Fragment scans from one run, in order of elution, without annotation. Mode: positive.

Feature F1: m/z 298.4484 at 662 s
{"mz": [280.060, 180.043, 279.208, 152.980, 183.071, 181.933, 281.142, 181.084, 223.073, 243.132, 229.991],
 "int": [999, 464, 185, 35, 27, 27, 25, 24, 23, 23, 22]}

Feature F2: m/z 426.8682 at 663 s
{"mz": [285.142, 407.246, 283.110, 189.082, 286.155, 408.230, 337.181, 201.056, 259.087, 269.152, 267.144, 389.257, 323.140, 309.220, 123.158, 257.149, 409.298, 265.125, 281.157, 147.114, 173.045, 133.107, 355.139, 161.111, 187.071, 338.159, 284.146, 215.095, 325.159, 241.184, 229.107, 379.305, 190.136, 319.197, 301.117, 299.110],
 "int": [999, 572, 291, 226, 223, 204, 186, 125, 111, 101, 99, 89, 86, 84, 75, 71, 55, 52, 51, 50, 50, 49, 47, 46, 44, 44, 42, 42, 41, 41, 41, 40, 39, 39, 38, 38]}

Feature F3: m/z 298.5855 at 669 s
{"mz": [280.070, 180.021, 181.067, 281.007, 270.166, 296.814, 241.240, 231.210, 268.338, 278.939, 170.022, 296.365, 252.178, 255.210, 112.844, 235.928, 231.990, 154.053, 282.209, 257.084],
 "int": [999, 572, 196, 159, 109, 80, 77, 72, 66, 62, 62, 58, 54, 42, 33, 28, 27, 24, 22, 22]}

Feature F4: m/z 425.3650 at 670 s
{"mz": [407.230, 285.135, 267.131, 408.249, 423.221, 406.344, 189.095, 337.192, 283.107, 405.248, 286.142, 201.069, 301.102, 389.213, 309.064, 243.072, 299.159, 257.143, 265.121, 259.107, 173.104, 147.119, 368.287, 215.125, 391.240, 239.161, 306.194, 217.151, 281.089, 269.146, 323.139, 390.215, 338.171, 231.168, 307.171, 353.292],
 "int": [999, 976, 343, 325, 319, 313, 292, 272, 260, 222, 192, 166, 140, 135, 131, 124, 124, 113, 106, 106, 102, 98, 88, 87, 86, 84, 81, 79, 76, 75, 73, 72, 72, 71, 70, 70]}

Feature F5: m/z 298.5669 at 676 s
{"mz": [280.086, 181.114, 179.997, 270.209, 281.022, 279.703, 279.224, 283.991, 261.092],
 "int": [999, 400, 390, 368, 251, 151, 104, 100, 97]}

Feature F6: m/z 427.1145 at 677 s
{"mz": [409.296, 365.178, 391.282, 324.336, 285.180, 269.139, 410.298, 265.140, 303.174, 309.276, 366.149, 267.170, 407.236, 281.159, 408.301, 325.296, 321.219, 211.154, 339.187, 307.190, 381.278, 283.179, 249.143, 392.245, 239.168, 203.114, 363.263, 270.144, 301.103, 171.098, 327.162, 159.169, 245.095, 213.100, 175.180, 259.219],
 "int": [999, 623, 421, 299, 297, 256, 252, 160, 159, 153, 147, 136, 124, 122, 111, 99, 97, 97, 96, 94, 94, 92, 92, 90, 82, 80, 78, 75, 75, 74, 73, 71, 70, 68, 67, 66]}

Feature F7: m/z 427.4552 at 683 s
{"mz": [409.267, 410.252, 309.244, 391.279, 324.287, 285.180, 340.228, 197.169, 265.230, 408.285, 267.149, 339.166, 199.106, 365.281, 161.151, 269.120, 303.201, 307.148, 411.256, 149.118, 392.181, 241.129, 147.108, 343.230, 310.248, 177.112, 321.167, 159.069, 373.331, 283.106, 311.186, 175.105, 381.196, 354.206, 187.134, 129.106],
 "int": [999, 558, 435, 268, 264, 247, 181, 172, 165, 150, 146, 137, 135, 134, 130, 119, 115, 103, 99, 99, 94, 93, 92, 90, 89, 87, 87, 86, 86, 84, 81, 78, 77, 76, 73, 69]}

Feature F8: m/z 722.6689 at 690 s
{"mz": [704.381, 705.379, 686.431, 668.349, 702.416, 657.330, 703.365, 405.295, 673.326, 549.270, 385.268, 621.414, 687.339, 706.319, 658.353, 639.401, 539.235, 675.145, 684.386, 640.385, 389.334, 281.184, 542.315, 672.571, 677.348, 586.266, 562.198, 650.309, 519.257, 675.381, 537.269, 564.183, 690.403, 548.294, 674.328, 659.125],
 "int": [999, 525, 274, 248, 218, 197, 196, 182, 181, 135, 129, 128, 119, 112, 111, 105, 98, 90, 87, 84, 83, 79, 77, 75, 72, 71, 71, 69, 69, 68, 68, 67, 67, 67, 65, 65]}

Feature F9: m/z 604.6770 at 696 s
{"mz": [586.374, 587.389, 300.288, 282.286, 544.328, 545.302, 310.198, 588.292, 328.211, 265.209, 396.202, 329.221, 370.278, 263.228, 558.349, 398.303, 283.214, 280.195, 301.262, 281.183, 573.772, 415.305, 414.431, 568.293, 585.087, 524.246, 378.251, 526.330, 270.227, 346.058, 397.220, 572.352, 264.262, 568.125, 436.329, 269.928],
 "int": [999, 363, 292, 288, 258, 111, 106, 100, 93, 90, 81, 81, 79, 75, 72, 70, 64, 59, 55, 52, 49, 49, 40, 39, 37, 36, 35, 34, 33, 32, 31, 29, 29, 29, 28, 28]}

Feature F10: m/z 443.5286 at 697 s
{"mz": [411.227, 425.267, 424.262, 426.212, 271.045, 423.328, 323.239, 309.260, 408.350, 426.369, 351.146, 282.157, 210.048, 387.277, 413.262, 396.325, 300.152, 315.225, 275.069, 393.156, 341.235, 324.227, 399.259, 427.245, 200.999, 409.206, 247.096, 298.212, 414.382, 407.297, 266.237, 412.243, 271.279, 273.159, 231.193, 424.905],
 "int": [999, 976, 797, 448, 422, 363, 343, 321, 298, 248, 237, 225, 224, 222, 196, 183, 178, 172, 162, 162, 161, 159, 157, 152, 148, 145, 144, 144, 141, 140, 139, 137, 136, 135, 133, 129]}

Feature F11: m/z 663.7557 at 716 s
{"mz": [336.146, 549.274, 645.321, 471.209, 449.213, 607.277, 513.022, 321.209, 607.055, 524.460, 507.172, 367.178, 407.116, 479.366, 550.121, 654.272, 627.007, 602.399, 268.178, 296.084, 495.213, 337.353, 419.054, 485.366, 610.803, 488.276, 545.053, 551.117, 619.429, 550.416, 563.964, 349.116, 578.741, 482.281, 592.429, 534.053],
 "int": [999, 982, 332, 198, 188, 187, 175, 164, 164, 159, 154, 151, 144, 141, 140, 139, 137, 130, 121, 116, 111, 109, 109, 108, 99, 99, 98, 97, 97, 93, 89, 88, 88, 86, 86, 84]}

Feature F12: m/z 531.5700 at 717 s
{"mz": [487.353, 488.335, 236.115, 343.209, 416.242, 450.023, 349.137, 382.209, 443.490, 199.084, 191.053, 217.085, 498.178, 362.084, 297.208, 245.115, 329.110],
 "int": [999, 437, 318, 318, 292, 290, 267, 219, 192, 165, 159, 83, 60, 53, 42, 37, 23]}

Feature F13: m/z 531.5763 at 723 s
{"mz": [397.236, 497.299, 498.329, 511.297, 413.202, 398.197, 479.278, 495.316, 395.229, 512.269, 343.162, 329.258, 349.195, 261.112, 414.226, 427.346, 327.171, 381.226, 481.318, 359.187, 445.203, 399.206, 461.264, 345.171, 480.243, 259.025, 496.328, 499.341, 287.067, 411.203, 493.322, 403.185, 297.095, 379.157, 429.156, 514.325],
 "int": [999, 921, 533, 469, 456, 391, 385, 366, 308, 288, 214, 212, 179, 178, 161, 159, 158, 157, 148, 147, 144, 142, 141, 141, 133, 130, 130, 121, 119, 119, 116, 113, 111, 109, 107, 105]}

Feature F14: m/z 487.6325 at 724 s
{"mz": [230.165, 468.434, 470.416, 425.161, 441.339, 212.143, 469.386, 305.098, 451.328, 471.290, 231.148, 443.298, 451.053, 384.178, 411.209, 450.428, 198.080, 453.191, 483.528, 372.125, 462.492, 153.991, 312.070, 396.335, 467.200, 330.835, 317.084, 450.209, 322.084, 220.960, 159.147, 477.732, 429.392, 462.053, 355.207, 204.116],
 "int": [999, 361, 285, 212, 181, 164, 155, 154, 153, 153, 137, 122, 120, 111, 109, 109, 108, 106, 99, 95, 93, 91, 86, 86, 84, 82, 77, 77, 74, 73, 73, 70, 68, 67, 65, 64]}

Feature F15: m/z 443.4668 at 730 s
{"mz": [427.276, 425.290, 424.263, 315.212, 409.230, 426.324, 301.237, 367.264, 265.151, 411.296, 283.160, 407.252, 316.209, 174.196, 188.093, 300.211, 302.344, 399.287, 314.156, 323.248, 186.135, 334.084, 423.350, 309.175, 266.083, 388.241, 239.108, 385.426, 264.239, 317.152, 383.344, 177.120, 282.272, 189.083, 212.241, 312.207],
 "int": [999, 821, 487, 432, 384, 265, 239, 198, 196, 185, 180, 177, 165, 134, 129, 118, 110, 107, 105, 98, 98, 89, 82, 82, 81, 79, 77, 76, 75, 75, 73, 70, 69, 69, 68, 68]}

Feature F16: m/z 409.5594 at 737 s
{"mz": [269.133, 211.098, 391.326, 270.129, 251.071, 199.084, 245.043, 212.053, 285.148, 281.259, 267.120, 213.066, 201.096, 173.012, 254.107, 279.148, 209.077, 321.165, 303.138, 123.098, 227.131, 253.024, 225.040, 265.136, 237.060, 284.307, 271.174, 235.093, 175.074, 293.110, 181.075, 392.154, 252.134, 215.062, 147.117, 266.112],
 "int": [999, 770, 258, 137, 106, 101, 99, 89, 87, 69, 68, 67, 63, 63, 56, 56, 55, 51, 49, 48, 48, 44, 42, 39, 39, 38, 35, 33, 33, 30, 29, 29, 28, 28, 27, 26]}

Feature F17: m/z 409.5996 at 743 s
{"mz": [269.136, 211.086, 391.272, 251.162, 270.148, 199.093, 175.124, 267.111, 245.069, 225.121, 212.168, 213.170, 265.152, 392.257, 353.223, 169.127, 227.096, 311.176, 171.145, 253.101, 307.161, 123.114, 173.096, 393.361, 281.183, 285.138, 209.155, 195.110, 223.105, 321.146, 187.086, 243.067, 185.146, 181.105, 215.205, 271.244],
 "int": [999, 618, 197, 151, 142, 92, 87, 76, 75, 70, 66, 62, 61, 60, 60, 54, 53, 49, 47, 45, 45, 44, 43, 43, 42, 41, 39, 39, 36, 33, 32, 32, 31, 30, 29, 29]}

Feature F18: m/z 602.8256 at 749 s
{"mz": [287.158, 303.103, 282.293, 300.260, 288.163, 584.369, 586.318, 601.258, 301.253, 585.310, 304.136, 468.392, 265.137, 248.116, 283.281, 264.255, 165.070, 255.081, 237.073, 547.387, 209.110, 558.292, 241.119, 207.180, 583.360, 219.027, 186.969, 310.231, 398.146, 227.062, 221.082, 259.133, 199.013, 243.055, 198.120, 229.207],
 "int": [999, 642, 227, 170, 123, 121, 89, 86, 81, 77, 68, 68, 61, 60, 60, 57, 54, 54, 51, 46, 44, 43, 41, 40, 37, 37, 35, 35, 35, 31, 31, 30, 28, 27, 26, 26]}

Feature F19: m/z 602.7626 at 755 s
{"mz": [287.090, 303.167, 288.107, 282.242, 557.291, 300.209, 585.455, 165.023, 483.370, 248.080, 255.055, 205.117, 558.325, 515.201, 584.263, 468.202, 304.096, 284.230, 264.203, 199.119, 243.256, 231.159, 181.054, 301.184, 242.109, 425.334, 547.254, 209.111, 256.066, 529.362, 219.050, 269.084, 441.022, 583.457, 396.218, 212.947],
 "int": [999, 894, 208, 194, 191, 171, 168, 128, 119, 117, 94, 91, 87, 86, 81, 74, 73, 71, 71, 65, 62, 62, 58, 52, 51, 50, 49, 47, 47, 47, 45, 44, 43, 43, 42, 42]}

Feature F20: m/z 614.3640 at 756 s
{"mz": [596.297, 580.337, 597.337, 334.111, 584.322, 581.320, 426.173, 308.260, 578.334, 585.258, 444.172, 335.104, 317.236, 332.116, 579.293, 427.238, 423.356, 509.325, 445.333, 287.942, 290.177, 408.284, 315.131, 594.409, 284.696, 595.240, 273.179, 391.269, 284.197, 442.147, 402.271, 288.158, 278.313, 527.240, 525.444, 330.203],
 "int": [999, 519, 452, 432, 267, 210, 162, 137, 118, 101, 92, 89, 75, 66, 65, 53, 52, 49, 48, 48, 45, 44, 44, 43, 36, 36, 34, 29, 28, 27, 25, 25, 25, 24, 24, 24]}

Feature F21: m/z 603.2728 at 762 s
{"mz": [287.105, 303.181, 601.167, 584.353, 557.286, 601.358, 559.320, 473.142, 561.890, 585.360, 300.208, 241.074, 394.178, 579.524, 288.104, 283.267, 165.072, 199.112, 572.130, 255.099, 586.368, 529.524, 447.134, 211.115, 553.179, 301.272, 400.178, 533.831, 534.334, 263.116, 476.209, 360.156, 282.324, 213.076, 495.303, 490.303],
 "int": [999, 520, 276, 234, 233, 226, 218, 198, 175, 175, 169, 148, 147, 147, 144, 137, 136, 126, 122, 121, 118, 115, 109, 101, 100, 91, 91, 91, 89, 88, 88, 87, 86, 80, 77, 76]}

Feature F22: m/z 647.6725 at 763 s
{"mz": [643.291, 644.302, 586.356, 629.393, 630.288, 645.211, 628.134, 437.355, 575.408, 645.389, 587.361, 603.278, 544.304, 393.031, 527.676, 547.522, 322.218, 549.312, 563.867, 601.363, 548.131, 628.384, 350.182, 486.147, 436.335, 623.678, 304.991, 258.178, 588.494, 328.116, 477.202, 474.303, 342.993, 233.070, 292.244, 546.368],
 "int": [999, 276, 181, 168, 133, 123, 105, 95, 75, 70, 64, 63, 58, 51, 50, 50, 48, 47, 47, 46, 45, 42, 40, 39, 38, 38, 37, 35, 35, 34, 33, 32, 32, 32, 32, 32]}

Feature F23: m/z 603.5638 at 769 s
{"mz": [287.116, 586.377, 518.742, 584.199, 529.366, 422.241, 333.679, 407.241, 393.004, 282.217, 424.272, 184.928, 585.325, 584.340, 315.272, 486.334, 297.084, 585.647, 562.492, 575.741, 298.272, 290.178, 303.212, 425.794, 559.325, 547.459, 597.307, 288.007, 539.929, 468.741, 451.147, 557.407, 558.366, 551.178, 568.647, 335.053],
 "int": [999, 702, 644, 533, 532, 470, 437, 404, 403, 403, 395, 378, 364, 358, 329, 324, 311, 303, 298, 292, 290, 289, 289, 287, 262, 258, 256, 248, 244, 240, 240, 227, 222, 218, 216, 210]}

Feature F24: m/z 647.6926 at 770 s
{"mz": [643.257, 644.332, 628.302, 645.344, 603.290, 629.281, 586.371, 601.410, 366.160, 601.229, 630.333, 217.013, 437.262, 602.212, 640.254, 528.834, 631.387, 605.293, 341.085, 632.116, 618.371, 527.497, 508.835, 591.218, 627.595, 630.099, 565.197, 413.121, 550.430, 296.329, 326.147, 497.397, 255.086, 534.522, 541.272, 439.278],
 "int": [999, 230, 216, 200, 192, 143, 128, 117, 111, 105, 103, 98, 91, 90, 90, 87, 86, 83, 80, 80, 72, 71, 71, 71, 71, 67, 66, 66, 66, 65, 61, 57, 57, 57, 56, 56]}

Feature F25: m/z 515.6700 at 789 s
{"mz": [257.303, 260.991, 305.160, 449.366, 471.366, 250.772, 468.492, 496.147, 383.241, 222.053, 397.272, 304.866, 306.140, 472.303, 443.333, 496.587, 328.927, 498.361, 495.361],
 "int": [999, 826, 620, 603, 570, 457, 429, 425, 416, 312, 303, 273, 272, 253, 239, 159, 154, 126, 55]}

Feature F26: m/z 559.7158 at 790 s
{"mz": [540.363, 515.384, 541.366, 154.959, 358.897, 381.178, 259.994, 524.210, 516.959, 302.991, 345.053, 519.209, 427.259, 511.428, 365.241, 540.119, 517.199, 511.867, 281.116, 393.366, 542.238, 558.115, 471.360, 528.273, 429.241, 349.120, 348.334, 493.176, 521.835, 165.022, 315.241, 467.078, 383.896, 485.407, 461.339, 387.114],
 "int": [999, 998, 768, 762, 623, 605, 543, 441, 395, 322, 303, 297, 251, 248, 245, 236, 217, 204, 189, 186, 162, 137, 135, 135, 132, 127, 123, 116, 108, 101, 97, 89, 76, 76, 70, 67]}

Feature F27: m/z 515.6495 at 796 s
{"mz": [258.134, 469.333, 496.681, 328.960, 456.428, 467.147, 256.209, 478.312, 187.991, 277.171, 484.459, 427.743, 496.495, 265.207, 455.155, 497.273, 315.086, 453.320, 342.146, 475.241, 233.961, 482.210, 511.210, 485.178, 311.178, 497.060, 159.147, 395.222, 450.242, 472.210, 403.335, 438.303, 301.209, 496.007, 496.273, 390.272],
 "int": [999, 906, 811, 679, 538, 522, 515, 494, 479, 477, 459, 411, 403, 400, 399, 391, 380, 376, 371, 345, 344, 340, 337, 334, 317, 315, 299, 293, 290, 279, 266, 263, 263, 259, 259, 258]}

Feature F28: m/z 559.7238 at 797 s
{"mz": [526.344, 278.081, 540.259, 555.240, 540.553, 300.175, 541.307, 542.358, 439.363, 391.115, 556.202, 309.116, 431.221, 528.313, 516.951, 393.284, 499.173, 260.223, 505.272, 359.132, 465.209, 173.059, 497.269, 355.164, 395.109, 380.116, 493.272, 498.210, 541.518, 481.277, 284.023, 534.118, 447.392, 415.178, 435.272, 525.239],
 "int": [999, 822, 818, 809, 753, 720, 719, 655, 651, 639, 537, 433, 414, 401, 394, 391, 390, 373, 354, 331, 324, 321, 318, 316, 313, 308, 305, 303, 295, 292, 277, 250, 244, 243, 233, 233]}

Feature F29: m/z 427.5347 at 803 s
{"mz": [409.283, 410.256, 309.276, 285.226, 231.124, 391.395, 310.147, 408.252, 301.176, 313.005, 411.388, 267.106, 393.265, 392.297, 203.166, 293.109, 223.108, 337.209, 199.008, 286.195, 283.130, 284.183, 245.157, 302.143, 297.134, 189.124, 351.168, 181.184, 167.194, 390.276, 407.320, 197.066, 380.287, 241.187, 339.201, 287.067],
 "int": [999, 497, 218, 163, 131, 120, 105, 102, 101, 94, 91, 83, 75, 67, 67, 66, 65, 62, 61, 60, 59, 59, 58, 58, 56, 55, 55, 55, 54, 53, 52, 51, 49, 49, 48, 47]}

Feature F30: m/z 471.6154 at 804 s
{"mz": [344.378, 467.272, 453.264, 452.332, 410.154, 427.355, 409.361, 425.198, 438.838, 463.803, 287.132, 359.048, 451.241, 441.499, 455.213, 468.194, 386.047, 269.137, 282.866, 190.147, 317.273, 329.238, 188.106, 415.216, 469.204, 381.431, 135.127, 459.152, 369.209, 293.012, 271.210, 441.262, 396.346, 216.180, 424.741, 259.129],
 "int": [999, 869, 784, 680, 551, 540, 445, 444, 346, 326, 313, 311, 295, 290, 289, 272, 268, 262, 262, 244, 238, 234, 214, 211, 208, 207, 206, 193, 184, 183, 179, 169, 166, 166, 159, 158]}

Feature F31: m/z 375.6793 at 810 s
{"mz": [249.151, 251.118, 250.129, 223.148, 277.118, 252.137, 209.125, 291.141, 235.117, 157.123, 305.161, 207.069, 263.153, 211.130, 195.090, 183.107, 221.162, 197.154, 234.137, 208.072, 278.129, 210.166, 224.100, 265.118, 236.198, 222.103, 264.224, 199.110, 198.089, 292.176, 306.189, 225.127, 159.138],
 "int": [999, 656, 336, 233, 171, 163, 140, 122, 120, 119, 94, 92, 75, 67, 59, 51, 42, 40, 38, 35, 35, 31, 31, 31, 29, 28, 26, 24, 23, 22, 21, 21, 20]}

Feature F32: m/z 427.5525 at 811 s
{"mz": [409.293, 285.142, 410.290, 391.289, 303.142, 286.137, 392.237, 339.191, 369.256, 301.167, 177.124, 283.150, 325.210, 225.162, 213.121, 381.269, 203.082, 245.115, 299.134, 311.144, 373.295, 327.220, 191.102, 267.182, 255.161, 239.144, 349.272, 313.175, 279.230, 217.136, 145.147, 353.109, 329.219, 343.164, 147.171, 143.039],
 "int": [999, 397, 361, 192, 138, 78, 77, 68, 61, 46, 46, 46, 44, 40, 39, 38, 37, 37, 37, 34, 33, 31, 31, 30, 27, 27, 26, 25, 25, 25, 24, 24, 24, 23, 23, 22]}

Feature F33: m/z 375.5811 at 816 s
{"mz": [249.110, 251.141, 250.143, 223.115, 209.062, 252.174, 277.136, 305.191, 291.123, 263.152, 157.112, 221.153, 211.142, 235.119, 234.125, 195.135, 197.125, 237.182, 199.075, 207.061, 224.179, 155.045, 159.026, 292.151, 222.077, 225.151, 183.048, 213.108, 236.082, 304.094, 171.045, 185.204, 193.004, 291.251, 279.023, 194.148],
 "int": [999, 759, 327, 285, 200, 157, 157, 143, 124, 119, 94, 86, 85, 84, 81, 81, 56, 51, 49, 45, 36, 35, 35, 33, 31, 31, 29, 28, 27, 26, 25, 25, 23, 23, 22, 22]}

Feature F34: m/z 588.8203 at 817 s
{"mz": [282.265, 300.246, 336.051, 265.303, 283.279, 570.561, 511.553, 313.189, 280.225, 270.231, 301.135, 571.398, 454.377, 284.272, 327.397, 398.148, 338.334, 288.209, 252.244, 569.458, 281.306, 263.157, 310.334, 314.053, 393.272, 555.213, 330.020, 333.084, 373.210, 255.178, 541.555, 331.030, 238.116, 540.366, 254.298, 273.147],
 "int": [999, 631, 519, 177, 162, 147, 136, 133, 131, 126, 117, 105, 90, 84, 73, 72, 72, 64, 62, 60, 60, 60, 55, 54, 52, 51, 50, 50, 49, 48, 48, 46, 45, 45, 43, 43]}

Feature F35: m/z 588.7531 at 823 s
{"mz": [541.394, 282.263, 300.242, 569.284, 542.348, 571.352, 570.300, 283.256, 336.116, 299.210, 551.269, 499.355, 280.235, 264.315, 513.468, 470.082, 568.230, 573.180, 543.384, 332.071, 503.398, 343.062, 515.557, 271.194, 502.241, 572.321, 281.137, 252.210, 270.205, 316.322, 301.348, 545.491, 329.984, 207.972, 265.198, 435.241],
 "int": [999, 697, 653, 440, 309, 280, 253, 229, 181, 166, 151, 144, 123, 120, 118, 118, 115, 98, 86, 85, 85, 80, 79, 75, 72, 72, 69, 68, 66, 66, 66, 63, 61, 55, 55, 53]}

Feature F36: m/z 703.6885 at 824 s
{"mz": [575.311, 615.316, 447.173, 573.330, 576.301, 685.438, 577.226, 463.221, 617.307, 350.178, 616.286, 686.480, 574.333, 557.239, 559.314, 657.323, 558.290, 407.198, 335.175, 263.083, 701.403, 448.156, 503.213, 545.418, 515.325, 658.350, 475.255, 563.403, 391.229, 405.139, 561.288, 333.179, 435.226, 618.365, 423.229, 643.330],
 "int": [999, 476, 435, 323, 293, 289, 210, 209, 190, 186, 162, 137, 120, 110, 106, 95, 94, 89, 81, 77, 74, 74, 73, 71, 68, 68, 67, 64, 63, 63, 59, 59, 58, 58, 57, 53]}

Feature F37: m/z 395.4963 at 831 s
{"mz": [377.263, 311.206, 293.190, 269.179, 378.296, 307.229, 251.139, 325.235, 312.209, 271.162, 241.116, 283.158, 253.179, 308.170, 252.166, 237.139, 199.085, 294.256, 297.160, 335.289, 227.156, 337.217, 265.134, 197.083, 326.212, 295.216, 279.145, 313.154, 187.092, 336.195, 201.176, 270.108, 255.103, 211.118, 267.159, 239.090],
 "int": [999, 979, 452, 403, 320, 290, 278, 190, 154, 140, 111, 106, 97, 97, 83, 82, 77, 74, 71, 66, 64, 62, 59, 56, 53, 50, 50, 47, 47, 45, 44, 43, 38, 34, 33, 30]}

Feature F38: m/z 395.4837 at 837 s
{"mz": [311.214, 377.279, 269.208, 293.203, 251.143, 307.210, 378.292, 312.182, 325.247, 253.184, 271.154, 241.144, 283.237, 252.216, 335.199, 294.187, 270.219, 237.124, 201.161, 308.165, 375.307, 199.130, 297.235, 326.236, 211.124, 185.136, 215.136, 213.191, 337.224, 321.236, 254.221, 229.142, 267.227, 209.054, 255.252, 197.119],
 "int": [999, 858, 384, 350, 250, 182, 180, 143, 134, 131, 93, 91, 88, 80, 72, 70, 67, 67, 58, 55, 53, 52, 51, 50, 50, 47, 41, 41, 36, 36, 36, 35, 33, 33, 32, 32]}

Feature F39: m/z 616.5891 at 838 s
{"mz": [336.091, 337.066, 553.310, 445.309, 555.357, 597.383, 554.295, 600.451, 236.025, 571.261, 588.251, 446.307],
 "int": [999, 129, 101, 94, 38, 38, 34, 26, 25, 23, 23, 21]}

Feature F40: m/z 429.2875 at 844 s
{"mz": [411.288, 393.312, 381.301, 383.268, 412.279, 287.185, 285.213, 394.244, 382.265, 269.166, 365.334, 409.328, 283.251, 311.246, 323.164, 341.157, 301.230, 199.161, 309.313, 410.352, 295.298, 189.092, 321.272, 327.290, 315.201, 267.186, 201.175, 313.152, 366.270, 257.088, 175.118, 284.214, 375.325, 342.225, 177.218, 395.376],
 "int": [999, 475, 396, 240, 233, 134, 134, 134, 123, 120, 115, 82, 64, 59, 57, 48, 46, 45, 44, 41, 38, 37, 36, 36, 36, 36, 36, 36, 32, 31, 31, 30, 28, 28, 27, 25]}

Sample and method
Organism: Fungi
Instrument: amaZon X
Preparation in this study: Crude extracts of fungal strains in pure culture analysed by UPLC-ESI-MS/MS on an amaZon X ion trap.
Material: crude extract of pure fungal culture
Method: UPLC-ESI-MS/MS, amaZon X
Setting: root endosphere isolate
Project: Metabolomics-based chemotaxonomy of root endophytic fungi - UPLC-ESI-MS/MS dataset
